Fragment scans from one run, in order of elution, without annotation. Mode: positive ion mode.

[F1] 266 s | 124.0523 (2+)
| m/z | rel. int. |
|---|---|
| 53.0394 | 3 |
| 54.0428 | 4 |
| 77.9905 | 3 |
| 78.0013 | 2 |
| 78.0148 | 2 |
| 79.0379 | 5 |
| 80.0503 | 29 |
| 81.0535 | 100 |
| 96.0450 | 9 |
| 97.0483 | 35 |
| 107.0327 | 6 |
| 121.8615 | 2 |
| 121.8824 | 2 |
| 121.8972 | 2 |

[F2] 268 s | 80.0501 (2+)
| m/z | rel. int. |
|---|---|
| 54.1618 | 3 |
| 56.9364 | 2 |
| 62.0112 | 5 |
| 62.0149 | 10 |
| 63.9986 | 20 |
| 64.9980 | 14 |
| 65.0020 | 18 |
| 73.9673 | 2 |
| 75.9210 | 2 |
| 77.9692 | 2 |
| 77.9768 | 2 |
| 77.9811 | 4 |
| 77.9878 | 5 |
| 77.9934 | 8 |
| 77.9996 | 5 |
| 78.0053 | 6 |
| 78.0138 | 14 |
| 78.0190 | 3 |
| 78.0234 | 6 |
| 78.0280 | 3 |
| 80.0503 | 100 |
| 93.7350 | 3 |

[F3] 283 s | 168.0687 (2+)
| m/z | rel. int. |
|---|---|
| 58.0659 | 8 |
| 77.9688 | 6 |
| 77.9739 | 5 |
| 77.9811 | 10 |
| 77.9875 | 8 |
| 77.9931 | 18 |
| 77.9979 | 6 |
| 77.9999 | 9 |
| 78.0048 | 10 |
| 78.0139 | 28 |
| 78.0236 | 8 |
| 82.0486 | 6 |
| 87.6392 | 5 |
| 98.7166 | 5 |
| 109.6217 | 7 |
| 109.6308 | 5 |
| 109.6412 | 6 |
| 121.8393 | 5 |
| 121.8529 | 18 |
| 121.8638 | 11 |
| 121.8765 | 26 |
| 121.8947 | 14 |
| 121.9058 | 18 |
| 121.9230 | 9 |
| 123.0117 | 8 |
| 127.8678 | 6 |
| 140.1029 | 5 |
| 168.0689 | 100 |

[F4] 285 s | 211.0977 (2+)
| m/z | rel. int. |
|---|---|
| 77.9608 | 1 |
| 77.9698 | 1 |
| 77.9832 | 2 |
| 77.9910 | 4 |
| 77.9966 | 2 |
| 78.0042 | 4 |
| 78.0152 | 6 |
| 78.0203 | 1 |
| 78.0259 | 3 |
| 93.7335 | 1 |
| 121.8425 | 2 |
| 121.8599 | 6 |
| 121.8688 | 1 |
| 121.8741 | 2 |
| 121.8848 | 6 |
| 121.9059 | 5 |
| 121.9260 | 2 |
| 127.8164 | 2 |
| 140.0503 | 2 |
| 167.0604 | 2 |
| 170.0591 | 2 |
| 183.0782 | 1 |
| 184.0873 | 4 |
| 194.0714 | 9 |
| 207.0099 | 1 |
| 211.0979 | 100 |
| 213.9108 | 2 |
| 221.3584 | 1 |

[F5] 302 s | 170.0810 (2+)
| m/z | rel. int. |
|---|---|
| 54.1618 | 2 |
| 65.1433 | 2 |
| 77.9765 | 3 |
| 77.9871 | 5 |
| 77.9924 | 8 |
| 78.0034 | 9 |
| 78.0114 | 6 |
| 78.0172 | 5 |
| 78.0248 | 5 |
| 79.0549 | 3 |
| 94.5537 | 3 |
| 97.6815 | 2 |
| 109.0774 | 3 |
| 109.0860 | 3 |
| 121.8150 | 2 |
| 121.8288 | 3 |
| 121.8592 | 9 |
| 121.8805 | 15 |
| 121.8963 | 5 |
| 121.9074 | 5 |
| 121.9223 | 5 |
| 124.0759 | 5 |
| 127.2261 | 2 |
| 127.2366 | 3 |
| 134.0602 | 47 |
| 152.0707 | 100 |
| 170.0811 | 22 |
| 180.3181 | 3 |

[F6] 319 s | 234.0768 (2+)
| m/z | rel. int. |
|---|---|
| 69.3999 | 6 |
| 77.9540 | 7 |
| 77.9800 | 14 |
| 77.9890 | 29 |
| 77.9940 | 14 |
| 77.9983 | 17 |
| 78.0038 | 13 |
| 78.0091 | 25 |
| 78.0160 | 9 |
| 78.0203 | 10 |
| 78.0235 | 9 |
| 78.0279 | 6 |
| 78.0412 | 6 |
| 92.9172 | 7 |
| 109.5819 | 8 |
| 109.6021 | 6 |
| 112.0737 | 19 |
| 121.8365 | 9 |
| 121.8545 | 31 |
| 121.8727 | 28 |
| 121.8834 | 21 |
| 121.8934 | 23 |
| 121.8969 | 26 |
| 121.9068 | 8 |
| 121.9209 | 11 |
| 144.9931 | 99 |
| 213.2679 | 12 |
| 234.0775 | 100 |

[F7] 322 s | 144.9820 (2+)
| m/z | rel. int. |
|---|---|
| 53.1441 | 3 |
| 62.9299 | 50 |
| 77.9800 | 6 |
| 77.9893 | 13 |
| 77.9951 | 9 |
| 77.9994 | 5 |
| 78.0045 | 10 |
| 78.0083 | 7 |
| 78.0111 | 12 |
| 78.0169 | 6 |
| 78.0238 | 5 |
| 78.0493 | 3 |
| 83.1720 | 3 |
| 93.7327 | 3 |
| 109.3456 | 6 |
| 121.8160 | 4 |
| 121.8358 | 5 |
| 121.8549 | 17 |
| 121.8647 | 5 |
| 121.8737 | 11 |
| 121.8847 | 10 |
| 121.8975 | 14 |
| 121.9084 | 6 |
| 121.9220 | 5 |
| 121.9664 | 100 |
| 127.5383 | 4 |
| 127.5483 | 4 |
| 144.9824 | 8 |

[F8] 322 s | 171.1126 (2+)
| m/z | rel. int. |
|---|---|
| 57.0581 | 6 |
| 77.9670 | 4 |
| 77.9770 | 5 |
| 77.9859 | 5 |
| 77.9915 | 15 |
| 78.0011 | 10 |
| 78.0057 | 5 |
| 78.0128 | 17 |
| 78.0179 | 5 |
| 78.0256 | 7 |
| 84.0813 | 6 |
| 109.0419 | 7 |
| 109.0500 | 6 |
| 121.8321 | 6 |
| 121.8496 | 8 |
| 121.8606 | 11 |
| 121.8686 | 4 |
| 121.8790 | 19 |
| 121.8857 | 6 |
| 121.8926 | 4 |
| 121.9034 | 12 |
| 121.9265 | 5 |
| 125.1076 | 84 |
| 127.1915 | 5 |
| 135.0636 | 8 |
| 153.0745 | 15 |
| 171.1130 | 100 |
| 180.2603 | 5 |

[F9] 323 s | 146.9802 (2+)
| m/z | rel. int. |
|---|---|
| 52.8823 | 8 |
| 54.1738 | 8 |
| 64.9280 | 54 |
| 77.9592 | 8 |
| 77.9674 | 10 |
| 77.9717 | 10 |
| 77.9795 | 16 |
| 77.9842 | 14 |
| 77.9905 | 37 |
| 77.9984 | 11 |
| 78.0033 | 26 |
| 78.0129 | 47 |
| 78.0217 | 16 |
| 78.0264 | 14 |
| 87.2319 | 7 |
| 93.7318 | 10 |
| 109.5723 | 10 |
| 121.8336 | 15 |
| 121.8427 | 12 |
| 121.8562 | 44 |
| 121.8685 | 13 |
| 121.8804 | 42 |
| 121.8999 | 41 |
| 121.9157 | 14 |
| 121.9249 | 10 |
| 123.9646 | 100 |
| 127.7670 | 8 |
| 146.9815 | 8 |

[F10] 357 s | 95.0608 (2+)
| m/z | rel. int. |
|---|---|
| 50.9508 | 2 |
| 52.1120 | 2 |
| 54.0346 | 9 |
| 54.1607 | 2 |
| 56.6151 | 1 |
| 60.4355 | 2 |
| 67.3776 | 1 |
| 68.0503 | 23 |
| 77.9670 | 2 |
| 77.9770 | 2 |
| 77.9861 | 3 |
| 77.9910 | 8 |
| 78.0003 | 7 |
| 78.0074 | 7 |
| 78.0121 | 7 |
| 78.0193 | 5 |
| 78.0239 | 3 |
| 95.0610 | 100 |
| 96.8397 | 2 |
| 102.8774 | 2 |
| 109.3724 | 2 |
| 109.3934 | 2 |
| 111.5616 | 2 |

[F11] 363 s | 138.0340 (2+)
| m/z | rel. int. |
|---|---|
| 54.1753 | 4 |
| 61.0027 | 13 |
| 73.5119 | 4 |
| 77.9736 | 4 |
| 77.9819 | 7 |
| 77.9895 | 16 |
| 77.9949 | 7 |
| 78.0028 | 19 |
| 78.0079 | 4 |
| 78.0139 | 25 |
| 78.0183 | 4 |
| 78.0241 | 11 |
| 91.0259 | 100 |
| 109.7973 | 4 |
| 109.8059 | 7 |
| 109.8174 | 6 |
| 121.1019 | 14 |
| 121.8341 | 8 |
| 121.8445 | 7 |
| 121.8602 | 19 |
| 121.8753 | 20 |
| 121.8860 | 10 |
| 121.8961 | 16 |
| 121.9069 | 9 |
| 121.9150 | 6 |
| 128.0815 | 4 |
| 138.0344 | 13 |
| 139.8584 | 4 |

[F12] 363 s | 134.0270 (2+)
| m/z | rel. int. |
|---|---|
| 58.9959 | 11 |
| 61.0115 | 4 |
| 77.9694 | 5 |
| 77.9775 | 6 |
| 77.9826 | 9 |
| 77.9896 | 13 |
| 77.9950 | 9 |
| 78.0023 | 17 |
| 78.0124 | 19 |
| 78.0178 | 9 |
| 78.0229 | 6 |
| 78.0273 | 7 |
| 88.0222 | 100 |
| 94.5631 | 5 |
| 109.0866 | 9 |
| 109.0963 | 4 |
| 117.6476 | 5 |
| 121.8380 | 8 |
| 121.8522 | 8 |
| 121.8629 | 17 |
| 121.8767 | 19 |
| 121.8959 | 14 |
| 121.9072 | 10 |
| 121.9260 | 7 |
| 127.2373 | 5 |
| 127.2490 | 4 |
| 127.6531 | 5 |
| 134.0273 | 13 |

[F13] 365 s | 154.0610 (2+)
| m/z | rel. int. |
|---|---|
| 53.0395 | 4 |
| 54.0347 | 3 |
| 55.0188 | 2 |
| 70.0661 | 2 |
| 77.9584 | 2 |
| 77.9745 | 1 |
| 77.9792 | 2 |
| 77.9842 | 1 |
| 77.9935 | 5 |
| 78.0028 | 5 |
| 78.0105 | 3 |
| 78.0150 | 6 |
| 78.0272 | 3 |
| 80.0503 | 4 |
| 94.6660 | 1 |
| 94.9916 | 1 |
| 109.5673 | 2 |
| 109.5772 | 2 |
| 121.8312 | 2 |
| 121.8585 | 7 |
| 121.8774 | 7 |
| 121.8892 | 2 |
| 121.8945 | 3 |
| 121.9018 | 6 |
| 121.9156 | 1 |
| 121.9253 | 2 |
| 126.0664 | 9 |
| 154.0612 | 100 |

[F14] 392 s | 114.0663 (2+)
| m/z | rel. int. |
|---|---|
| 54.1612 | 8 |
| 54.1673 | 7 |
| 54.1746 | 7 |
| 69.0705 | 9 |
| 77.9677 | 7 |
| 77.9787 | 13 |
| 77.9842 | 9 |
| 77.9882 | 22 |
| 77.9939 | 10 |
| 77.9986 | 10 |
| 78.0038 | 16 |
| 78.0109 | 24 |
| 78.0165 | 13 |
| 78.0236 | 12 |
| 79.0550 | 15 |
| 86.0720 | 23 |
| 93.7355 | 7 |
| 94.8196 | 5 |
| 96.0815 | 10 |
| 109.3801 | 8 |
| 114.0665 | 100 |
| 121.8367 | 9 |
| 121.8549 | 33 |
| 121.8744 | 37 |
| 121.8852 | 12 |
| 121.9000 | 38 |
| 121.9230 | 8 |
| 127.5795 | 6 |

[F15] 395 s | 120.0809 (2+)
| m/z | rel. int. |
|---|---|
| 53.0395 | 2 |
| 73.1171 | 1 |
| 73.1251 | 1 |
| 77.0396 | 1 |
| 77.9785 | 3 |
| 77.9835 | 1 |
| 77.9874 | 2 |
| 77.9930 | 5 |
| 78.0021 | 6 |
| 78.0139 | 6 |
| 78.0184 | 2 |
| 78.0255 | 2 |
| 91.0549 | 8 |
| 93.0707 | 11 |
| 95.0497 | 12 |
| 103.0547 | 67 |
| 105.0454 | 3 |
| 109.2347 | 3 |
| 118.0660 | 2 |
| 120.0811 | 100 |
| 121.8325 | 2 |
| 121.8498 | 2 |
| 121.8607 | 5 |
| 121.8782 | 9 |
| 121.8998 | 6 |
| 121.9102 | 1 |
| 121.9243 | 2 |
| 127.4102 | 1 |

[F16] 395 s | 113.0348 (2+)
| m/z | rel. int. |
|---|---|
| 61.1669 | 1 |
| 70.0296 | 47 |
| 77.9804 | 3 |
| 77.9883 | 6 |
| 78.0026 | 5 |
| 78.0071 | 3 |
| 78.0139 | 6 |
| 78.0188 | 2 |
| 78.0246 | 3 |
| 87.2340 | 1 |
| 93.7360 | 1 |
| 94.2598 | 2 |
| 95.0246 | 4 |
| 95.0610 | 5 |
| 96.0086 | 39 |
| 108.7364 | 1 |
| 108.7442 | 2 |
| 113.0350 | 100 |
| 121.8108 | 2 |
| 121.8297 | 2 |
| 121.8401 | 2 |
| 121.8554 | 7 |
| 121.8727 | 5 |
| 121.8831 | 3 |
| 121.8942 | 6 |
| 121.9054 | 3 |
| 121.9162 | 2 |
| 126.8371 | 3 |

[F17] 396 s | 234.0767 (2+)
| m/z | rel. int. |
|---|---|
| 77.9682 | 1 |
| 77.9754 | 3 |
| 77.9804 | 2 |
| 77.9867 | 2 |
| 77.9920 | 3 |
| 77.9983 | 4 |
| 78.0039 | 3 |
| 78.0124 | 6 |
| 78.0173 | 1 |
| 78.0221 | 2 |
| 78.0266 | 2 |
| 109.7609 | 2 |
| 109.7698 | 1 |
| 109.7788 | 3 |
| 112.0738 | 19 |
| 121.8118 | 1 |
| 121.8260 | 2 |
| 121.8357 | 2 |
| 121.8587 | 5 |
| 121.8703 | 3 |
| 121.8818 | 5 |
| 121.8990 | 7 |
| 121.9078 | 1 |
| 144.9931 | 100 |
| 163.0034 | 4 |
| 181.4579 | 2 |
| 186.0206 | 2 |
| 234.0772 | 98 |

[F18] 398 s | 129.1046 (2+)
| m/z | rel. int. |
|---|---|
| 57.0529 | 1 |
| 77.9772 | 2 |
| 77.9825 | 3 |
| 77.9896 | 6 |
| 77.9947 | 2 |
| 78.0030 | 3 |
| 78.0072 | 5 |
| 78.0138 | 5 |
| 78.0240 | 3 |
| 79.9826 | 1 |
| 83.0598 | 2 |
| 98.0782 | 7 |
| 100.0939 | 9 |
| 101.0699 | 9 |
| 109.3157 | 1 |
| 109.3299 | 2 |
| 111.0815 | 59 |
| 121.8331 | 2 |
| 121.8479 | 2 |
| 121.8587 | 4 |
| 121.8736 | 8 |
| 121.8832 | 2 |
| 121.8936 | 6 |
| 121.9043 | 2 |
| 121.9132 | 2 |
| 121.9239 | 2 |
| 127.5217 | 2 |
| 129.1048 | 100 |

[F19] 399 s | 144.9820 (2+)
| m/z | rel. int. |
|---|---|
| 54.1743 | 3 |
| 54.7543 | 3 |
| 62.9299 | 47 |
| 73.1896 | 3 |
| 77.9642 | 3 |
| 77.9744 | 3 |
| 77.9789 | 5 |
| 77.9891 | 14 |
| 77.9975 | 8 |
| 78.0031 | 5 |
| 78.0098 | 11 |
| 78.0153 | 4 |
| 78.0216 | 8 |
| 78.0578 | 3 |
| 100.5199 | 3 |
| 103.9568 | 3 |
| 109.3292 | 6 |
| 109.3381 | 6 |
| 121.8348 | 3 |
| 121.8533 | 16 |
| 121.8713 | 13 |
| 121.8822 | 6 |
| 121.8952 | 14 |
| 121.9182 | 8 |
| 121.9665 | 100 |
| 127.5257 | 5 |
| 144.9828 | 6 |
| 153.2665 | 3 |

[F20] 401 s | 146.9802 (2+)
| m/z | rel. int. |
|---|---|
| 53.1263 | 6 |
| 54.1746 | 9 |
| 64.9280 | 48 |
| 77.9820 | 15 |
| 77.9887 | 24 |
| 77.9943 | 14 |
| 78.0013 | 28 |
| 78.0112 | 27 |
| 78.0204 | 19 |
| 78.0263 | 15 |
| 78.0370 | 9 |
| 93.7349 | 8 |
| 109.6995 | 6 |
| 109.7082 | 9 |
| 109.7181 | 11 |
| 118.5268 | 6 |
| 121.8342 | 12 |
| 121.8572 | 39 |
| 121.8712 | 11 |
| 121.8819 | 41 |
| 121.8919 | 7 |
| 121.9005 | 40 |
| 121.9189 | 13 |
| 123.9647 | 100 |
| 150.0106 | 6 |
| 151.2086 | 7 |
| 164.2554 | 6 |
| 164.5316 | 7 |

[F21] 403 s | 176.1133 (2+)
| m/z | rel. int. |
|---|---|
| 77.9899 | 2 |
| 78.0008 | 1 |
| 78.0237 | 1 |
| 85.0750 | 2 |
| 98.0782 | 2 |
| 100.0939 | 3 |
| 101.0698 | 2 |
| 111.0815 | 18 |
| 114.0731 | 2 |
| 121.8549 | 2 |
| 121.8770 | 2 |
| 121.8937 | 1 |
| 121.9043 | 1 |
| 129.1049 | 100 |
| 140.0797 | 3 |
| 158.0902 | 1 |
| 176.1134 | 3 |

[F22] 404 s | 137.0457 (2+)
| m/z | rel. int. |
|---|---|
| 55.0299 | 2 |
| 58.1624 | 1 |
| 67.0299 | 1 |
| 77.9681 | 1 |
| 77.9799 | 1 |
| 77.9907 | 3 |
| 78.0021 | 2 |
| 78.0072 | 2 |
| 78.0112 | 1 |
| 78.0162 | 2 |
| 78.0247 | 2 |
| 82.0407 | 3 |
| 92.0247 | 1 |
| 94.0405 | 6 |
| 109.0513 | 1 |
| 109.0622 | 1 |
| 110.0354 | 11 |
| 112.0504 | 1 |
| 119.0357 | 11 |
| 121.8365 | 1 |
| 121.8590 | 3 |
| 121.8806 | 4 |
| 121.8892 | 1 |
| 121.8974 | 3 |
| 121.9077 | 1 |
| 121.9242 | 1 |
| 128.0453 | 1 |
| 137.0459 | 100 |

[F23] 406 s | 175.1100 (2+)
| m/z | rel. int. |
|---|---|
| 72.0816 | 5 |
| 77.9783 | 6 |
| 77.9874 | 12 |
| 77.9929 | 5 |
| 78.0023 | 11 |
| 78.0088 | 7 |
| 78.0143 | 10 |
| 78.0163 | 9 |
| 78.0209 | 4 |
| 78.0253 | 6 |
| 94.5501 | 3 |
| 97.0752 | 3 |
| 110.0782 | 21 |
| 111.0809 | 3 |
| 121.8305 | 6 |
| 121.8403 | 4 |
| 121.8483 | 6 |
| 121.8592 | 10 |
| 121.8755 | 20 |
| 121.8902 | 4 |
| 121.8999 | 14 |
| 121.9217 | 4 |
| 127.2127 | 4 |
| 127.2227 | 4 |
| 128.1013 | 100 |
| 129.1053 | 9 |
| 139.0764 | 3 |
| 175.1096 | 4 |

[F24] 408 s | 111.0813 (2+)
| m/z | rel. int. |
|---|---|
| 55.0373 | 5 |
| 57.0528 | 10 |
| 77.9557 | 3 |
| 77.9767 | 5 |
| 77.9868 | 14 |
| 77.9972 | 6 |
| 78.0019 | 4 |
| 78.0096 | 14 |
| 78.0224 | 8 |
| 79.5242 | 3 |
| 82.6510 | 3 |
| 83.0595 | 8 |
| 85.3328 | 3 |
| 94.4553 | 4 |
| 101.0698 | 44 |
| 101.3218 | 3 |
| 108.9691 | 4 |
| 111.0816 | 100 |
| 121.8110 | 3 |
| 121.8321 | 5 |
| 121.8520 | 17 |
| 121.8702 | 13 |
| 121.8866 | 4 |
| 121.8968 | 16 |
| 121.9191 | 6 |
| 122.0490 | 3 |
| 127.0844 | 3 |
| 127.0952 | 4 |

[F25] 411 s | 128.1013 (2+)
| m/z | rel. int. |
|---|---|
| 54.1630 | 3 |
| 77.9829 | 4 |
| 77.9921 | 14 |
| 77.9976 | 3 |
| 78.0034 | 14 |
| 78.0105 | 5 |
| 78.0158 | 16 |
| 78.0286 | 3 |
| 93.7309 | 4 |
| 97.0751 | 6 |
| 98.0780 | 4 |
| 98.1323 | 3 |
| 99.0904 | 10 |
| 100.0667 | 8 |
| 101.0698 | 3 |
| 109.8724 | 4 |
| 109.8818 | 3 |
| 109.8915 | 5 |
| 110.0782 | 62 |
| 111.0815 | 4 |
| 121.8347 | 4 |
| 121.8542 | 14 |
| 121.8663 | 6 |
| 121.8747 | 12 |
| 121.8862 | 10 |
| 121.9003 | 13 |
| 121.9256 | 4 |
| 128.1014 | 100 |

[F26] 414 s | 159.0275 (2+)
| m/z | rel. int. |
|---|---|
| 77.9727 | 17 |
| 77.9772 | 34 |
| 77.9886 | 87 |
| 77.9995 | 60 |
| 78.0039 | 15 |
| 78.0078 | 40 |
| 78.0134 | 38 |
| 78.0213 | 39 |
| 83.0178 | 14 |
| 108.7835 | 19 |
| 108.7960 | 17 |
| 118.5926 | 17 |
| 121.8059 | 18 |
| 121.8277 | 31 |
| 121.8486 | 78 |
| 121.8698 | 92 |
| 121.8804 | 25 |
| 121.8960 | 98 |
| 121.9223 | 23 |
| 159.0276 | 100 |
| 179.8697 | 17 |

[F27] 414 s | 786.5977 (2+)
| m/z | rel. int. |
|---|---|
| 56.0501 | 1 |
| 60.0816 | 3 |
| 71.0738 | 7 |
| 77.9916 | 2 |
| 78.0121 | 2 |
| 86.0971 | 23 |
| 98.9847 | 12 |
| 104.1075 | 3 |
| 121.8543 | 2 |
| 121.8784 | 2 |
| 121.8986 | 2 |
| 125.0001 | 20 |
| 184.0734 | 100 |
| 786.6000 | 40 |

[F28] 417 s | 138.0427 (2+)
| m/z | rel. int. |
|---|---|
| 55.0300 | 21 |
| 56.0333 | 9 |
| 67.0298 | 8 |
| 77.9832 | 10 |
| 77.9918 | 29 |
| 77.9966 | 14 |
| 78.0060 | 17 |
| 78.0118 | 22 |
| 78.0177 | 19 |
| 78.0239 | 10 |
| 78.0285 | 9 |
| 82.0407 | 20 |
| 83.0440 | 22 |
| 93.0284 | 10 |
| 93.7291 | 9 |
| 94.0406 | 21 |
| 95.0374 | 10 |
| 95.0435 | 49 |
| 109.6644 | 9 |
| 110.0352 | 39 |
| 111.0390 | 96 |
| 120.0396 | 100 |
| 121.8576 | 32 |
| 121.8665 | 19 |
| 121.8740 | 12 |
| 121.8847 | 30 |
| 121.8970 | 13 |
| 121.9078 | 22 |

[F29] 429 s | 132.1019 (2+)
| m/z | rel. int. |
|---|---|
| 53.2727 | 4 |
| 54.1600 | 5 |
| 54.1729 | 5 |
| 59.6713 | 4 |
| 77.9658 | 8 |
| 77.9737 | 6 |
| 77.9783 | 9 |
| 77.9858 | 8 |
| 77.9914 | 17 |
| 77.9982 | 15 |
| 78.0042 | 10 |
| 78.0085 | 12 |
| 78.0141 | 18 |
| 78.0235 | 15 |
| 86.0971 | 100 |
| 93.7313 | 6 |
| 109.6365 | 8 |
| 120.2147 | 5 |
| 121.8268 | 7 |
| 121.8354 | 5 |
| 121.8500 | 21 |
| 121.8657 | 7 |
| 121.8746 | 31 |
| 121.8854 | 6 |
| 121.8940 | 23 |
| 121.9051 | 8 |
| 121.9229 | 7 |
| 127.8735 | 6 |

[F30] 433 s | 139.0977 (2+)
| m/z | rel. int. |
|---|---|
| 54.0348 | 8 |
| 65.3496 | 4 |
| 77.9740 | 8 |
| 77.9787 | 10 |
| 77.9900 | 20 |
| 77.9962 | 8 |
| 78.0011 | 15 |
| 78.0095 | 17 |
| 78.0149 | 7 |
| 78.0232 | 12 |
| 81.0454 | 94 |
| 83.1643 | 4 |
| 87.0731 | 4 |
| 92.1108 | 100 |
| 93.7315 | 5 |
| 95.0465 | 4 |
| 109.6301 | 5 |
| 109.6582 | 6 |
| 121.8330 | 9 |
| 121.8554 | 23 |
| 121.8770 | 25 |
| 121.8931 | 17 |
| 121.9041 | 9 |
| 121.9198 | 9 |
| 122.0715 | 39 |
| 139.0981 | 38 |
| 148.9452 | 4 |
| 149.0367 | 4 |

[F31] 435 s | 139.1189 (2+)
| m/z | rel. int. |
|---|---|
| 54.0347 | 3 |
| 74.9674 | 2 |
| 77.9794 | 3 |
| 77.9876 | 5 |
| 77.9928 | 10 |
| 77.9968 | 2 |
| 78.0009 | 9 |
| 78.0076 | 8 |
| 78.0118 | 8 |
| 78.0184 | 7 |
| 78.0229 | 3 |
| 78.0272 | 3 |
| 78.0505 | 3 |
| 80.6283 | 2 |
| 81.0455 | 66 |
| 82.2011 | 2 |
| 92.1109 | 100 |
| 93.7344 | 3 |
| 109.8169 | 3 |
| 109.8341 | 5 |
| 121.8309 | 4 |
| 121.8478 | 3 |
| 121.8562 | 12 |
| 121.8723 | 7 |
| 121.8834 | 13 |
| 121.9046 | 9 |
| 122.0715 | 26 |
| 128.1078 | 3 |

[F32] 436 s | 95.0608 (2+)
| m/z | rel. int. |
|---|---|
| 54.0347 | 11 |
| 54.1595 | 2 |
| 54.1736 | 2 |
| 55.2115 | 1 |
| 57.2763 | 1 |
| 58.0409 | 2 |
| 68.0503 | 20 |
| 69.4325 | 2 |
| 77.9638 | 2 |
| 77.9733 | 2 |
| 77.9776 | 3 |
| 77.9858 | 5 |
| 77.9912 | 5 |
| 77.9946 | 2 |
| 77.9993 | 7 |
| 78.0111 | 11 |
| 78.0211 | 5 |
| 83.5220 | 1 |
| 86.7189 | 1 |
| 95.0610 | 100 |
| 108.9857 | 1 |
| 108.9962 | 3 |
| 114.2288 | 2 |

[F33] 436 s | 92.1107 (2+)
| m/z | rel. int. |
|---|---|
| 51.1604 | 10 |
| 51.4851 | 11 |
| 56.0131 | 33 |
| 60.2909 | 11 |
| 72.4189 | 12 |
| 74.0871 | 12 |
| 77.9654 | 20 |
| 77.9738 | 19 |
| 77.9784 | 24 |
| 77.9858 | 68 |
| 77.9989 | 42 |
| 78.0095 | 59 |
| 78.0139 | 17 |
| 78.0187 | 40 |
| 78.0241 | 23 |
| 92.1108 | 100 |
| 108.6637 | 17 |
| 108.6718 | 16 |

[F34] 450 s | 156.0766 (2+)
| m/z | rel. int. |
|---|---|
| 54.1757 | 3 |
| 68.0503 | 23 |
| 77.9798 | 6 |
| 77.9889 | 18 |
| 77.9940 | 6 |
| 78.0036 | 9 |
| 78.0100 | 10 |
| 78.0156 | 6 |
| 78.0223 | 6 |
| 80.0504 | 4 |
| 90.9090 | 3 |
| 93.0454 | 40 |
| 93.7331 | 5 |
| 98.4123 | 3 |
| 109.5721 | 3 |
| 109.5806 | 4 |
| 109.5935 | 3 |
| 110.0717 | 100 |
| 121.8327 | 6 |
| 121.8497 | 12 |
| 121.8609 | 10 |
| 121.8790 | 22 |
| 121.8876 | 9 |
| 121.9025 | 14 |
| 121.9245 | 6 |
| 127.8126 | 4 |
| 127.8246 | 5 |
| 156.0768 | 65 |

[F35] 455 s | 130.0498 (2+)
| m/z | rel. int. |
|---|---|
| 56.0504 | 6 |
| 57.0707 | 2 |
| 74.0972 | 2 |
| 77.9697 | 1 |
| 77.9767 | 2 |
| 77.9808 | 1 |
| 77.9883 | 3 |
| 77.9934 | 3 |
| 77.9995 | 5 |
| 78.0052 | 5 |
| 78.0136 | 6 |
| 78.0191 | 2 |
| 78.0231 | 2 |
| 78.0276 | 2 |
| 84.0451 | 100 |
| 88.0770 | 1 |
| 94.5674 | 1 |
| 109.0821 | 1 |
| 109.0987 | 2 |
| 121.8354 | 2 |
| 121.8587 | 6 |
| 121.8812 | 6 |
| 121.8903 | 2 |
| 121.8983 | 6 |
| 121.9089 | 3 |
| 121.9256 | 2 |
| 127.2454 | 2 |
| 130.0501 | 10 |

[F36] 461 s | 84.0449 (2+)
| m/z | rel. int. |
|---|---|
| 56.0504 | 48 |
| 56.5303 | 3 |
| 77.9647 | 3 |
| 77.9781 | 5 |
| 77.9864 | 9 |
| 77.9915 | 4 |
| 77.9998 | 14 |
| 78.0060 | 5 |
| 78.0106 | 14 |
| 78.0168 | 3 |
| 78.0215 | 5 |
| 78.0258 | 3 |
| 78.0331 | 3 |
| 84.0451 | 100 |
| 94.7069 | 3 |

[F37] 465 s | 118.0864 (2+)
| m/z | rel. int. |
|---|---|
| 54.1743 | 1 |
| 54.3388 | 1 |
| 58.0660 | 33 |
| 59.0738 | 25 |
| 64.2139 | 1 |
| 68.5726 | 1 |
| 77.9655 | 2 |
| 77.9792 | 4 |
| 77.9870 | 4 |
| 77.9923 | 3 |
| 78.0002 | 6 |
| 78.0068 | 3 |
| 78.0112 | 7 |
| 78.0176 | 4 |
| 78.0222 | 2 |
| 95.0346 | 1 |
| 109.6405 | 1 |
| 118.0866 | 100 |
| 121.8109 | 2 |
| 121.8288 | 3 |
| 121.8369 | 2 |
| 121.8544 | 8 |
| 121.8697 | 3 |
| 121.8806 | 8 |
| 121.9013 | 7 |
| 121.9126 | 2 |
| 121.9216 | 2 |
| 121.9661 | 2 |

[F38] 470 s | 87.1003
| m/z | rel. int. |
|---|---|
| 57.0582 | 21 |
| 58.0616 | 28 |
| 68.8909 | 11 |
| 70.0741 | 94 |
| 77.9650 | 17 |
| 77.9745 | 19 |
| 77.9796 | 27 |
| 77.9879 | 62 |
| 77.9930 | 19 |
| 77.9976 | 19 |
| 78.0022 | 30 |
| 78.0072 | 44 |
| 78.0136 | 41 |
| 78.0176 | 34 |
| 78.0245 | 28 |
| 78.0424 | 10 |
| 87.1003 | 100 |

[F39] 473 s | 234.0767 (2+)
| m/z | rel. int. |
|---|---|
| 54.1779 | 3 |
| 77.9749 | 5 |
| 77.9794 | 6 |
| 77.9852 | 6 |
| 77.9900 | 12 |
| 78.0006 | 9 |
| 78.0087 | 13 |
| 78.0137 | 9 |
| 78.0171 | 5 |
| 78.0218 | 6 |
| 109.6162 | 3 |
| 112.0740 | 23 |
| 121.8174 | 3 |
| 121.8279 | 5 |
| 121.8368 | 6 |
| 121.8476 | 6 |
| 121.8579 | 13 |
| 121.8767 | 15 |
| 121.8941 | 9 |
| 121.9029 | 6 |
| 121.9099 | 10 |
| 121.9188 | 3 |
| 127.8701 | 3 |
| 144.9930 | 100 |
| 163.0035 | 5 |
| 213.2950 | 6 |
| 234.0770 | 95 |
| 247.7833 | 3 |

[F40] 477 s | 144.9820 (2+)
| m/z | rel. int. |
|---|---|
| 54.1745 | 3 |
| 55.8703 | 3 |
| 62.9299 | 49 |
| 77.9675 | 3 |
| 77.9794 | 7 |
| 77.9907 | 15 |
| 78.0021 | 12 |
| 78.0110 | 10 |
| 78.0164 | 6 |
| 78.0205 | 5 |
| 78.0255 | 9 |
| 93.7323 | 4 |
| 103.9562 | 3 |
| 109.5574 | 4 |
| 109.5652 | 3 |
| 109.5847 | 4 |
| 121.8290 | 3 |
| 121.8374 | 4 |
| 121.8499 | 5 |
| 121.8608 | 11 |
| 121.8722 | 8 |
| 121.8835 | 8 |
| 121.8909 | 4 |
| 121.9001 | 15 |
| 121.9181 | 4 |
| 121.9267 | 3 |
| 121.9665 | 100 |
| 144.9820 | 5 |

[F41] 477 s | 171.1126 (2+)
| m/z | rel. int. |
|---|---|
| 57.0582 | 5 |
| 72.0451 | 3 |
| 77.9679 | 2 |
| 77.9800 | 5 |
| 77.9862 | 5 |
| 77.9919 | 9 |
| 77.9982 | 5 |
| 78.0032 | 5 |
| 78.0071 | 7 |
| 78.0128 | 12 |
| 78.0213 | 5 |
| 82.5706 | 3 |
| 84.0812 | 5 |
| 87.1774 | 2 |
| 94.3489 | 3 |
| 108.0811 | 3 |
| 108.8443 | 4 |
| 108.8527 | 2 |
| 110.7920 | 2 |
| 121.8318 | 4 |
| 121.8552 | 12 |
| 121.8766 | 16 |
| 121.8941 | 9 |
| 121.9110 | 5 |
| 121.9216 | 3 |
| 125.1076 | 78 |
| 126.9591 | 4 |
| 171.1128 | 100 |

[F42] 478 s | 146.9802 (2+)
| m/z | rel. int. |
|---|---|
| 54.1607 | 9 |
| 54.1684 | 4 |
| 64.9281 | 48 |
| 73.3880 | 6 |
| 77.9412 | 7 |
| 77.9768 | 12 |
| 77.9811 | 5 |
| 77.9901 | 30 |
| 78.0029 | 26 |
| 78.0131 | 33 |
| 78.0238 | 9 |
| 78.0445 | 5 |
| 78.2221 | 6 |
| 83.0514 | 5 |
| 94.9175 | 5 |
| 109.4918 | 6 |
| 109.5126 | 6 |
| 121.8360 | 8 |
| 121.8516 | 23 |
| 121.8693 | 6 |
| 121.8773 | 43 |
| 121.8979 | 31 |
| 121.9081 | 9 |
| 123.9647 | 100 |
| 127.7407 | 8 |

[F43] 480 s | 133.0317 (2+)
| m/z | rel. int. |
|---|---|
| 57.0344 | 5 |
| 58.9958 | 15 |
| 61.0115 | 69 |
| 72.0038 | 6 |
| 75.0269 | 5 |
| 77.0061 | 7 |
| 77.9793 | 7 |
| 77.9910 | 16 |
| 78.0024 | 13 |
| 78.0074 | 9 |
| 78.0108 | 9 |
| 78.0163 | 9 |
| 78.0245 | 8 |
| 85.0116 | 8 |
| 85.0292 | 10 |
| 86.0974 | 5 |
| 87.0270 | 100 |
| 87.1003 | 17 |
| 109.7195 | 5 |
| 109.7285 | 6 |
| 109.7404 | 5 |
| 121.8517 | 11 |
| 121.8625 | 7 |
| 121.8737 | 16 |
| 121.8853 | 13 |
| 121.9002 | 17 |
| 121.9189 | 6 |
| 133.0319 | 30 |

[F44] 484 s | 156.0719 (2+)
| m/z | rel. int. |
|---|---|
| 60.0574 | 95 |
| 63.0182 | 59 |
| 77.0279 | 6 |
| 77.9795 | 2 |
| 77.9846 | 2 |
| 77.9892 | 7 |
| 78.0005 | 6 |
| 78.0081 | 3 |
| 78.0136 | 5 |
| 78.0172 | 3 |
| 78.0212 | 2 |
| 78.0679 | 5 |
| 89.0424 | 4 |
| 91.0403 | 11 |
| 93.0455 | 2 |
| 107.0659 | 22 |
| 109.0637 | 100 |
| 109.7782 | 3 |
| 110.0719 | 4 |
| 121.8350 | 2 |
| 121.8559 | 7 |
| 121.8762 | 8 |
| 121.8911 | 3 |
| 121.9017 | 5 |
| 121.9072 | 2 |
| 121.9162 | 2 |
| 138.0486 | 70 |
| 156.0719 | 13 |

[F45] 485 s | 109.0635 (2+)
| m/z | rel. int. |
|---|---|
| 54.1604 | 2 |
| 54.1736 | 1 |
| 55.0248 | 1 |
| 60.0574 | 43 |
| 61.5354 | 1 |
| 63.0182 | 100 |
| 77.9670 | 2 |
| 77.9752 | 2 |
| 77.9794 | 2 |
| 77.9870 | 5 |
| 78.0007 | 7 |
| 78.0050 | 2 |
| 78.0099 | 6 |
| 78.0156 | 4 |
| 78.0248 | 3 |
| 93.7334 | 2 |
| 121.7888 | 1 |
| 121.8302 | 2 |
| 121.8533 | 8 |
| 121.8687 | 3 |
| 121.8797 | 9 |
| 121.8988 | 9 |
| 121.9187 | 2 |
| 128.0438 | 1 |

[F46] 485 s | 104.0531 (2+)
| m/z | rel. int. |
|---|---|
| 56.0503 | 33 |
| 56.7962 | 2 |
| 57.6655 | 2 |
| 60.0816 | 3 |
| 61.0115 | 100 |
| 62.9299 | 10 |
| 77.9771 | 5 |
| 77.9884 | 10 |
| 78.0014 | 6 |
| 78.0114 | 11 |
| 78.0206 | 3 |
| 78.0249 | 4 |
| 80.0315 | 2 |
| 87.2336 | 2 |
| 91.7536 | 2 |
| 93.7338 | 2 |
| 94.5078 | 2 |
| 109.0259 | 3 |
| 109.0365 | 2 |
| 121.8301 | 3 |
| 121.8526 | 11 |
| 121.8774 | 11 |
| 121.8956 | 10 |
| 121.9231 | 2 |

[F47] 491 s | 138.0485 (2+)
| m/z | rel. int. |
|---|---|
| 57.0529 | 7 |
| 60.0444 | 4 |
| 61.0026 | 12 |
| 63.0182 | 65 |
| 75.0138 | 6 |
| 76.9973 | 5 |
| 77.9900 | 5 |
| 77.9954 | 5 |
| 78.0012 | 5 |
| 78.0064 | 7 |
| 78.0150 | 8 |
| 78.0204 | 5 |
| 78.0288 | 3 |
| 78.0375 | 3 |
| 79.0131 | 5 |
| 89.0247 | 7 |
| 89.0424 | 10 |
| 91.0404 | 100 |
| 108.0111 | 5 |
| 109.0508 | 6 |
| 109.8181 | 3 |
| 121.8377 | 3 |
| 121.8586 | 8 |
| 121.8812 | 11 |
| 121.8913 | 7 |
| 121.8987 | 3 |
| 121.9087 | 4 |
| 138.0484 | 39 |

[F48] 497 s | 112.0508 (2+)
| m/z | rel. int. |
|---|---|
| 54.1625 | 1 |
| 69.0456 | 7 |
| 77.9786 | 3 |
| 77.9855 | 2 |
| 77.9894 | 4 |
| 77.9949 | 3 |
| 78.0010 | 4 |
| 78.0064 | 3 |
| 78.0148 | 7 |
| 78.0200 | 2 |
| 78.0283 | 2 |
| 94.0404 | 4 |
| 94.9019 | 1 |
| 94.9084 | 2 |
| 95.0246 | 31 |
| 95.0609 | 19 |
| 109.5001 | 2 |
| 112.0509 | 100 |
| 121.8352 | 3 |
| 121.8578 | 7 |
| 121.8785 | 9 |
| 121.8891 | 4 |
| 121.8958 | 2 |
| 121.9062 | 4 |
| 121.9228 | 3 |
| 127.6925 | 1 |
| 127.7032 | 2 |
| 127.7143 | 2 |

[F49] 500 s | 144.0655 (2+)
| m/z | rel. int. |
|---|---|
| 59.5921 | 4 |
| 68.0504 | 15 |
| 69.0336 | 4 |
| 70.0660 | 43 |
| 77.9681 | 7 |
| 77.9763 | 7 |
| 77.9808 | 6 |
| 77.9900 | 26 |
| 77.9942 | 7 |
| 77.9980 | 7 |
| 78.0032 | 9 |
| 78.0089 | 9 |
| 78.0145 | 18 |
| 78.0253 | 11 |
| 80.0501 | 7 |
| 93.7281 | 5 |
| 98.0606 | 100 |
| 101.7856 | 4 |
| 109.4698 | 6 |
| 116.0709 | 15 |
| 121.8355 | 8 |
| 121.8515 | 20 |
| 121.8774 | 29 |
| 121.8993 | 28 |
| 121.9213 | 10 |
| 121.9643 | 5 |
| 127.6845 | 5 |
| 144.0658 | 17 |

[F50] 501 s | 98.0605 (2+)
| m/z | rel. int. |
|---|---|
| 55.0187 | 2 |
| 56.0503 | 4 |
| 62.1911 | 1 |
| 68.0503 | 25 |
| 69.0582 | 5 |
| 70.0295 | 2 |
| 70.0659 | 100 |
| 77.9671 | 2 |
| 77.9762 | 2 |
| 77.9803 | 1 |
| 77.9849 | 3 |
| 77.9902 | 6 |
| 77.9987 | 2 |
| 78.0058 | 5 |
| 78.0103 | 3 |
| 78.0172 | 5 |
| 78.0220 | 2 |
| 78.0285 | 1 |
| 80.0501 | 5 |
| 91.8817 | 1 |
| 93.7261 | 1 |
| 94.9020 | 1 |
| 96.3091 | 1 |
| 98.0606 | 76 |
| 101.7953 | 1 |
| 109.4820 | 1 |
| 111.0086 | 1 |
| 115.5185 | 1 |

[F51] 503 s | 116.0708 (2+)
| m/z | rel. int. |
|---|---|
| 56.0504 | 11 |
| 68.0503 | 61 |
| 69.0344 | 16 |
| 70.0292 | 7 |
| 70.0660 | 39 |
| 72.0453 | 8 |
| 77.9568 | 5 |
| 77.9784 | 9 |
| 77.9884 | 11 |
| 77.9937 | 14 |
| 77.9990 | 6 |
| 78.0038 | 17 |
| 78.0079 | 7 |
| 78.0112 | 11 |
| 78.0165 | 13 |
| 78.0237 | 9 |
| 80.0502 | 19 |
| 81.0342 | 9 |
| 98.0606 | 100 |
| 116.0709 | 32 |
| 121.8356 | 11 |
| 121.8549 | 25 |
| 121.8741 | 20 |
| 121.8846 | 11 |
| 121.8993 | 27 |
| 121.9104 | 8 |
| 121.9231 | 10 |
| 127.7170 | 7 |

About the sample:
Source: Mus musculus
MS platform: Thermo Q Exactive HF hybrid Orbitrap
Study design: Mouse pancreatic cancer cells were treated with the glutamine antagonist DON, its pro-drug DRP-104, or vehicle to study effects on cellular metabolism. The design compares treated and vehicle cells by untargeted HILIC LC-MS metabolomics.
Material: cultured cells
Treatment: DRP-104 (sirpiglenastat, DON pro-drug)
Sample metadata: chromatography: HILIC; SeQuant ZIC- pHILIC (150 x 2.1mm, 5um)
Project: Targeting Pancreatic Cancer Metabolic Dependencies through Glutamine Antagonism.
Accession: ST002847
